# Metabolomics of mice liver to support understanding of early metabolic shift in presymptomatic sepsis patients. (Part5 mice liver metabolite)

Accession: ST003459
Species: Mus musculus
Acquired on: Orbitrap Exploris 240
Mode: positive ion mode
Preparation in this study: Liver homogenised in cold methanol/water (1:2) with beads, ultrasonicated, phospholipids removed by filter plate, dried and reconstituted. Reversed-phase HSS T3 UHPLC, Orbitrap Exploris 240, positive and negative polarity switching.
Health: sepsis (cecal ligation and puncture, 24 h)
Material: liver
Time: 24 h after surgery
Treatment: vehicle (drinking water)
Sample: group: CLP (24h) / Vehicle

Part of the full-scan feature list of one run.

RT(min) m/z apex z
8.40 485.811 1.1e6 -
8.40 503.822 6.2e5 -
8.40 480.296 6.0e5 -
8.40 295.226 1.2e5 -
8.40 190.077 1.0e5 -
8.40 252.997 1.0e5 -
8.41 367.257 4.1e5 -
8.41 146.081 1.1e5 -
8.41 239.200 9.6e4 -
8.43 330.227 3.4e5 -
8.43 86.060 2.4e5 -
8.43 165.091 2.3e5 -
8.43 296.222 2.3e5 -
8.43 281.247 1.3e5 -
8.43 104.071 1.3e5 -
8.43 415.211 8.9e4 -
8.44 183.102 5.2e5 -
8.44 205.159 4.3e5 -
8.44 368.301 4.1e5 -
8.44 256.191 3.8e5 -
8.44 135.080 2.4e5 -
8.44 265.180 2.0e5 -
8.44 315.157 1.7e5 -
8.44 332.252 9.4e4 -
8.44 382.301 9.2e4 -
8.45 310.201 8.2e5 1
8.45 198.185 2.3e5 -
8.45 263.889 1.1e5 -
8.45 211.206 8.7e4 -
8.46 301.248 6.3e5 -
8.46 289.194 3.0e5 -
8.47 291.196 1.1e6 1
8.47 331.188 8.4e5 1
8.47 165.055 3.8e5 -
8.47 253.143 3.0e5 -
8.47 307.248 2.3e5 -
8.47 197.081 2.2e5 -
8.47 87.084 2.0e5 -
8.47 181.159 1.4e5 -
8.47 200.173 1.4e5 -
8.47 251.186 1.3e5 -
8.47 193.159 9.2e4 -
8.49 476.307 1.0e5 -
8.50 365.278 6.7e5 -
8.50 240.232 3.5e5 -
8.50 293.175 1.5e5 -
8.50 247.227 1.1e5 -
8.51 186.185 2.9e5 -
8.51 427.267 9.7e4 -
8.51 207.159 8.8e4 -
8.52 280.248 7.2e5 -
8.52 238.144 6.9e5 -
8.52 263.222 5.0e5 -
8.52 294.206 4.0e5 -
8.52 703.508 1.3e5 -
8.52 378.813 9.8e4 -
8.52 163.075 9.3e4 -
8.53 320.243 3.3e5 -
8.53 315.135 2.4e5 -
8.53 73.066 1.2e5 -
8.53 103.075 9.2e4 -
8.54 230.211 3.7e5 -
8.54 367.246 1.5e5 -
8.54 313.237 1.3e5 -
8.54 327.253 1.2e5 -
8.54 215.164 9.2e4 -
8.54 335.220 8.9e4 -
8.55 594.396 2.2e5 -
8.56 253.215 1.9e5 -
8.57 267.268 9.8e4 -
8.57 603.370 9.0e4 -
8.58 267.925 1.5e5 -
8.58 537.329 1.4e5 -
8.58 559.343 1.2e5 -
8.59 186.149 1.4e5 -
8.59 100.112 1.2e5 -
8.59 91.054 1.0e5 -
8.61 256.300 7.7e5 -
8.61 241.216 1.8e5 -
8.61 128.107 9.9e4 -
8.63 213.185 1.5e5 -
8.63 279.195 1.1e5 -
8.65 485.811 9.3e5 -
8.65 503.822 4.8e5 -
8.65 294.920 2.7e5 -
8.65 471.796 2.6e5 -
8.65 470.812 2.6e5 -
8.65 521.772 2.0e5 -
8.65 247.167 1.7e5 -
8.65 507.793 1.7e5 -
8.65 207.174 1.5e5 -
8.65 332.331 1.2e5 -
8.65 173.117 1.2e5 -
8.66 267.157 7.2e5 -
8.66 189.112 6.7e5 -
8.66 129.055 5.6e5 -
8.66 255.123 1.5e5 -
8.66 225.185 1.4e5 -
8.66 158.096 9.6e4 -
8.66 565.567 9.2e4 -
8.66 151.112 8.6e4 -
8.67 87.044 5.9e5 -
8.67 101.060 2.9e5 -
8.67 316.321 2.2e5 -
8.67 233.190 1.0e5 -
8.68 704.009 1.1e5 -
8.69 337.235 5.4e5 -
8.69 332.280 5.3e5 -
8.69 297.243 5.2e5 -
8.69 279.232 4.9e5 -
8.69 382.296 4.7e5 -
8.69 315.253 3.6e5 -
8.69 200.128 9.3e4 -
8.69 99.080 9.1e4 -
8.70 315.264 8.2e5 1
8.70 181.159 1.8e5 -
8.70 337.247 1.5e5 -
8.70 163.148 1.5e5 -
8.70 200.173 1.1e5 -
8.70 425.774 1.1e5 -
8.70 183.138 9.7e4 -
8.70 175.090 9.6e4 -
8.70 228.232 9.4e4 -
8.70 372.893 9.1e4 -
8.71 194.116 2.0e5 -
8.71 223.118 1.6e5 -
8.73 366.865 1.0e5 -
8.73 322.952 9.8e4 -
8.74 186.185 2.5e5 -
8.74 288.253 2.0e5 -
8.74 330.300 1.3e5 -
8.74 253.143 1.2e5 -
8.74 221.190 1.2e5 -
8.74 444.807 1.1e5 -
8.74 368.425 9.3e4 -
8.75 219.174 3.6e5 -
8.75 343.154 1.1e5 -
8.75 413.266 9.8e4 -
8.75 84.044 8.9e4 -
8.76 682.290 5.2e5 -
8.76 212.201 5.0e5 -
8.76 279.204 3.2e5 -
8.76 163.075 3.2e5 -
8.77 98.984 3.3e5 -
8.77 211.109 2.6e5 -
8.77 177.127 2.6e5 -
8.77 332.292 1.9e5 -
8.77 193.122 1.9e5 -
8.77 155.047 1.6e5 -
8.77 130.086 1.3e5 -
8.77 175.112 1.2e5 -
8.78 313.274 1.9e5 -
8.79 792.591 4.5e5 -
8.79 678.339 2.6e5 -
8.79 177.993 2.5e5 -
8.80 451.276 1.1e6 1
8.80 444.362 9.9e5 1
8.80 213.149 8.6e5 -
8.80 868.656 6.3e5 1
8.80 412.335 4.9e5 -
8.80 413.320 4.8e5 -
8.80 513.245 4.4e5 -
8.80 497.272 4.2e5 -
8.80 503.289 4.2e5 -
8.80 793.595 3.7e5 -
8.80 613.170 3.3e5 -
8.80 311.314 3.2e5 -
8.80 635.152 2.5e5 -
8.80 499.264 2.5e5 -
8.80 179.064 2.3e5 -
8.80 116.071 1.6e5 -
8.80 299.258 1.3e5 -
8.80 146.974 1.2e5 -
8.80 185.154 1.1e5 -
8.81 376.293 1.0e6 -
8.81 863.586 1.0e6 1
8.81 879.550 9.1e5 1
8.81 91.738 8.4e5 -
8.81 93.628 6.6e5 -
8.81 316.321 6.0e5 -
8.81 203.086 5.2e5 -
8.81 474.354 4.7e5 -
8.81 94.180 4.6e5 -
8.81 581.232 4.6e5 -
8.81 657.427 4.1e5 -
8.81 457.358 3.4e5 -
8.81 427.327 3.0e5 -
8.81 271.238 2.5e5 -
8.81 498.258 2.1e5 -
8.81 169.086 2.0e5 -
8.81 269.211 2.0e5 -
8.81 378.286 1.7e5 -
8.81 425.363 1.7e5 -
8.81 548.451 1.3e5 -
8.81 125.096 1.3e5 -
8.81 136.022 1.2e5 -
8.81 70.073 1.1e5 -
8.82 778.598 6.3e5 -
8.82 267.172 4.8e5 -
8.82 603.214 2.0e5 -
8.82 145.967 2.0e5 -
8.82 123.092 1.6e5 -
8.83 349.259 7.0e5 -
8.83 304.175 1.8e5 -
8.85 366.285 8.5e5 -
8.85 387.214 6.4e5 -
8.85 380.301 4.8e5 -
8.85 310.201 3.0e5 -
8.85 239.070 2.8e5 -
8.85 415.247 2.2e5 -
8.85 322.952 1.4e5 -
8.85 313.957 1.2e5 -
8.85 141.091 1.2e5 -
8.86 248.258 4.2e5 -
8.86 344.185 2.5e5 -
8.86 97.065 1.1e5 -
8.86 543.340 1.0e5 -
8.86 521.327 9.2e4 -
8.87 265.216 5.4e5 -
8.87 351.099 3.3e5 -
8.87 381.297 3.2e5 -
8.88 195.102 5.1e5 -
8.88 223.097 3.8e5 -
8.88 332.293 3.5e5 -
8.88 177.091 2.1e5 -
8.88 263.889 1.0e5 -
8.89 269.248 4.9e5 -
8.89 129.054 9.2e4 -
8.90 309.119 2.8e5 -
8.90 115.039 1.8e5 -
8.90 326.146 1.3e5 -
8.90 325.199 9.5e4 -
8.91 445.276 1.4e5 -
8.91 251.128 1.3e5 -
8.91 267.925 1.3e5 -
8.92 383.204 7.7e5 -
8.92 129.055 6.0e5 -
8.92 203.128 4.0e5 -
8.92 281.173 3.9e5 -
8.92 378.249 2.9e5 -
8.92 143.070 2.7e5 -
8.92 111.044 1.8e5 -
8.92 374.327 1.6e5 -
8.92 683.294 1.5e5 -
8.92 189.978 1.0e5 -
8.92 115.075 9.6e4 -
8.92 267.268 9.6e4 -
8.93 223.064 9.6e5 -
8.93 371.101 6.1e5 -
8.93 298.082 3.9e5 -
8.93 299.062 2.9e5 -
8.93 411.094 2.6e5 -
8.93 299.078 2.2e5 -
8.93 236.072 1.1e5 -
8.93 413.266 9.2e4 -
8.95 167.055 6.4e5 -
8.95 149.045 2.1e5 -
8.95 181.071 2.0e5 -
8.95 226.141 1.2e5 -
8.96 330.210 1.9e5 -
8.96 217.068 1.0e5 -
8.96 372.892 9.8e4 -
8.96 357.147 9.5e4 -
8.97 181.050 5.4e5 -
8.97 102.091 1.3e5 -
8.97 239.163 1.2e5 -
8.97 460.780 1.1e5 -
8.97 190.077 1.1e5 -
8.97 282.884 9.5e4 -
8.98 317.115 3.9e5 -
8.98 359.291 2.8e5 -
8.98 553.407 2.1e5 -
8.98 116.107 1.7e5 -
8.98 335.165 1.3e5 -
8.98 250.178 1.3e5 -
8.98 283.175 1.3e5 -
8.98 225.132 9.6e4 -
8.98 158.097 9.4e4 -
8.98 211.133 8.8e4 -
8.98 378.813 8.8e4 -
8.99 233.211 5.7e5 -
8.99 332.331 2.8e5 -
8.99 207.174 1.7e5 -
8.99 685.436 1.3e5 -
8.99 88.112 1.3e5 -
9.00 129.055 3.7e5 -
9.00 471.796 1.2e5 -
9.00 209.190 1.0e5 -
9.00 228.232 1.0e5 -
9.01 399.235 6.2e5 -
9.01 359.243 3.6e5 -
9.01 277.237 2.9e5 -
9.01 217.143 2.7e5 -
9.01 169.122 1.1e5 -
9.01 84.081 1.0e5 -
9.02 394.280 1.2e5 -
9.02 120.102 1.2e5 -
9.02 415.210 1.1e5 -
9.02 153.091 1.1e5 -
9.02 200.173 1.1e5 -
9.03 293.209 1.9e5 -
9.03 253.216 1.8e5 -
9.03 191.179 1.7e5 -
9.03 281.247 1.1e5 -
9.03 507.793 1.0e5 -
9.04 285.242 8.5e5 1
9.04 659.481 2.0e5 -
9.04 222.112 1.8e5 -
9.04 217.106 1.5e5 -
9.04 388.254 1.5e5 -
9.05 275.222 7.6e5 -
9.05 275.258 6.9e5 -
9.05 292.284 6.0e5 -
9.05 355.215 3.1e5 -
9.05 128.071 1.2e5 -
9.05 215.093 1.2e5 -
9.05 177.993 1.1e5 -
9.05 173.117 1.1e5 -
9.07 233.190 1.0e6 -
9.07 183.174 2.5e5 -
9.07 410.293 1.7e5 -
9.07 396.241 1.5e5 -
9.07 183.078 1.4e5 -
9.08 719.491 7.9e5 1
9.08 392.281 6.2e5 -
9.08 357.244 4.7e5 -
9.08 375.255 3.0e5 -
9.08 415.248 2.8e5 -
9.08 411.252 2.2e5 -
9.08 331.002 1.7e5 -
9.08 133.086 1.7e5 -
9.08 298.877 1.3e5 -
9.09 397.236 5.9e5 -
9.09 406.297 3.1e5 -
9.09 251.047 2.0e5 -
9.09 119.959 1.8e5 -
9.09 131.070 1.5e5 -
9.09 90.091 1.5e5 -
9.09 127.956 1.5e5 -
9.09 136.022 1.3e5 -
9.09 432.280 1.3e5 -
9.09 300.202 1.2e5 -
9.10 288.922 1.6e5 -
9.10 223.117 1.4e5 -
9.11 321.167 6.9e5 -
9.11 207.174 1.2e5 -
9.11 253.143 1.2e5 -
9.12 297.082 3.9e5 -
9.12 592.129 2.4e5 -
9.12 712.130 2.1e5 -
9.12 101.060 1.9e5 -
9.12 388.254 1.3e5 -
9.13 163.112 1.8e5 -
9.13 309.204 1.7e5 -
9.13 332.161 1.6e5 -
9.14 363.320 3.5e5 -
9.14 421.323 3.3e5 -
9.14 746.247 1.5e5 -
9.15 747.562 1.4e5 -
9.16 835.219 1.7e5 -
9.16 660.487 1.6e5 -
9.18 247.227 7.9e5 1
9.18 423.241 6.3e5 -
9.18 255.232 3.7e5 -
9.18 467.205 3.3e5 -
9.18 445.224 3.2e5 -
9.18 685.436 1.5e5 -
9.18 278.888 1.4e5 -
9.18 227.164 1.3e5 -
9.18 91.054 1.2e5 -
9.19 416.268 1.1e6 -
9.19 319.284 8.6e5 -
9.19 459.179 8.1e5 -
9.19 387.274 2.4e5 -
9.19 945.510 2.2e5 -
9.19 572.437 1.9e5 -
9.19 616.463 1.5e5 -
9.19 130.086 1.2e5 -
9.20 709.185 7.5e5 -
9.20 788.149 6.7e5 1
9.20 789.204 4.0e5 -
9.20 326.378 3.7e5 -
9.20 749.454 2.3e5 -
9.20 528.410 2.1e5 -
9.20 186.149 1.5e5 -
9.20 237.221 1.5e5 -
9.21 709.385 9.3e5 1
9.21 709.335 8.0e5 -
9.21 709.235 7.9e5 -
9.21 308.280 5.8e5 -
9.21 352.306 5.5e5 -
9.21 335.279 5.1e5 -
9.21 396.332 4.1e5 -
9.21 675.511 3.0e5 -
9.21 440.358 2.9e5 -
9.21 484.384 2.6e5 -
9.21 422.311 2.5e5 -
9.21 711.979 2.1e5 -
9.21 213.185 1.9e5 -
9.21 834.684 1.9e5 -
